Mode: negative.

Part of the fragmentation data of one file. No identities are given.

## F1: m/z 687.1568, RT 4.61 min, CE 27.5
strong (>30%): 112.986 347.220

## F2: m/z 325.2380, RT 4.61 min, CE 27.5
strong (>30%): 279.232

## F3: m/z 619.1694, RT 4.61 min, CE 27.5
strong (>30%): 112.986 347.220

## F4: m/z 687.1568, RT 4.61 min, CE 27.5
strong (>30%): 98.333 112.986

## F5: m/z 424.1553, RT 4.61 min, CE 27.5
strong (>30%): 99.926 115.921
medium (5-30%): 68.921 69.061 116.929 144.923 379.158

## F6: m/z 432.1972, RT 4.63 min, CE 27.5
strong (>30%): 61.988 129.976
medium (5-30%): 364.212

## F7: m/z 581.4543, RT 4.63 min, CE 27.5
strong (>30%): 69.136 279.233

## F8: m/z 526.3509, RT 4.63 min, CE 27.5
strong (>30%): 466.330
medium (5-30%): 68.999

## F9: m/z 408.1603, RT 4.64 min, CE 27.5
strong (>30%): 99.926 116.929

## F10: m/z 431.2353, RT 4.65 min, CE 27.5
strong (>30%): 431.235
medium (5-30%): 158.976

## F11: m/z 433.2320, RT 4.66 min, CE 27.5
strong (>30%): 61.988 433.233

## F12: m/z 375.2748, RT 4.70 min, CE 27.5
strong (>30%): 68.960 102.957

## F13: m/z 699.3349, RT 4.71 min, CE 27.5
strong (>30%): 115.921 158.975

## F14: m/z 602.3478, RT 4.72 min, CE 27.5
strong (>30%): 61.988 68.960

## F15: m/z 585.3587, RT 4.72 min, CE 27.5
strong (>30%): 277.123

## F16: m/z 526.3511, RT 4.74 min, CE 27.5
strong (>30%): 68.939 69.138 69.203 98.335 466.330

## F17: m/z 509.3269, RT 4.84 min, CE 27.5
strong (>30%): 509.328

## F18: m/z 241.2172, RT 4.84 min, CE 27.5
strong (>30%): 130.993 196.984 241.217

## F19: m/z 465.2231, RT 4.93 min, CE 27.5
strong (>30%): 69.171 96.960 112.986

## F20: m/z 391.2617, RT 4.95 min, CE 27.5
strong (>30%): 69.156

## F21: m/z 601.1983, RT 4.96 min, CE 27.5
strong (>30%): 69.041

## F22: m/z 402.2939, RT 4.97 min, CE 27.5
strong (>30%): 61.988 129.976

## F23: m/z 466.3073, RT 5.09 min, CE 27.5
strong (>30%): 96.960 466.308

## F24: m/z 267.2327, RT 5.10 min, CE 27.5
strong (>30%): 267.233
medium (5-30%): 68.961

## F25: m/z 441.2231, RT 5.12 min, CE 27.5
strong (>30%): 112.986 305.248 373.235

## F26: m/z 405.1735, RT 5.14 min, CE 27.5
strong (>30%): 99.926 116.928 405.174

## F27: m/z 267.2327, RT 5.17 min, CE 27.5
strong (>30%): 267.233
medium (5-30%): 69.052

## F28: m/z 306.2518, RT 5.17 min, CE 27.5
strong (>30%): 102.957 306.252

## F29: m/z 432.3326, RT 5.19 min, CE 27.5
strong (>30%): 69.015 255.233

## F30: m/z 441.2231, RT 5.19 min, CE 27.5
strong (>30%): 112.986 305.250 373.236
